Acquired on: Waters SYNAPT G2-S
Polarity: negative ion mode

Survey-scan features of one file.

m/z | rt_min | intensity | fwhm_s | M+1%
357.154 | 13.73 | 3.7e2 | 73 | -
623.534 | 13.73 | 3.6e2 | 12 | -
283.264 | 13.78 | 4.4e3 | 35 | 19
791.431 | 13.78 | 7.2e2 | 169 | 49
367.349 | 13.78 | 6.3e2 | 69 | -
397.320 | 13.78 | 5.7e2 | 58 | -
495.419 | 13.78 | 4.6e2 | 81 | -
821.572 | 13.78 | 4.2e2 | 26 | -
721.510 | 13.78 | 4.2e2 | 73 | -
509.433 | 13.78 | 4.0e2 | 78 | -
631.456 | 13.78 | 3.7e2 | 52 | -
383.179 | 13.83 | 5.1e3 | 52 | -
709.514 | 13.83 | 2.0e3 | 73 | 46
627.416 | 13.83 | 8.4e2 | 40 | -
724.531 | 13.83 | 8.4e2 | 70 | 37
683.378 | 13.83 | 8.0e2 | 81 | -
598.469 | 13.83 | 6.3e2 | 55 | -
453.376 | 13.83 | 5.8e2 | 61 | -
411.370 | 13.83 | 5.5e2 | 72 | -
325.160 | 13.83 | 4.6e2 | 70 | -
603.429 | 13.83 | 4.4e2 | 67 | -
654.460 | 13.83 | 3.8e2 | 52 | -
561.456 | 13.83 | 3.8e2 | 58 | -
369.166 | 13.83 | 3.6e2 | 58 | -
726.575 | 13.88 | 1.4e3 | 20 | 56
473.262 | 13.88 | 1.2e3 | 157 | -
716.547 | 13.88 | 7.7e2 | 64 | 65
1064.556 | 13.88 | 7.2e2 | 324 | -
379.146 | 13.88 | 6.2e2 | 376 | -
467.391 | 13.88 | 5.6e2 | 78 | -
439.363 | 13.88 | 5.4e2 | 61 | -
343.205 | 13.88 | 4.4e2 | 373 | -
552.471 | 13.88 | 4.3e2 | 50 | -
749.481 | 13.88 | 4.2e2 | 72 | 70
411.334 | 13.88 | 4.2e2 | 58 | -
794.554 | 13.88 | 4.1e2 | 58 | -
660.355 | 13.88 | 4.0e2 | 55 | -
443.284 | 13.88 | 3.8e2 | 81 | -
697.505 | 13.88 | 3.8e2 | 72 | -
571.315 | 13.88 | 3.6e2 | 61 | -
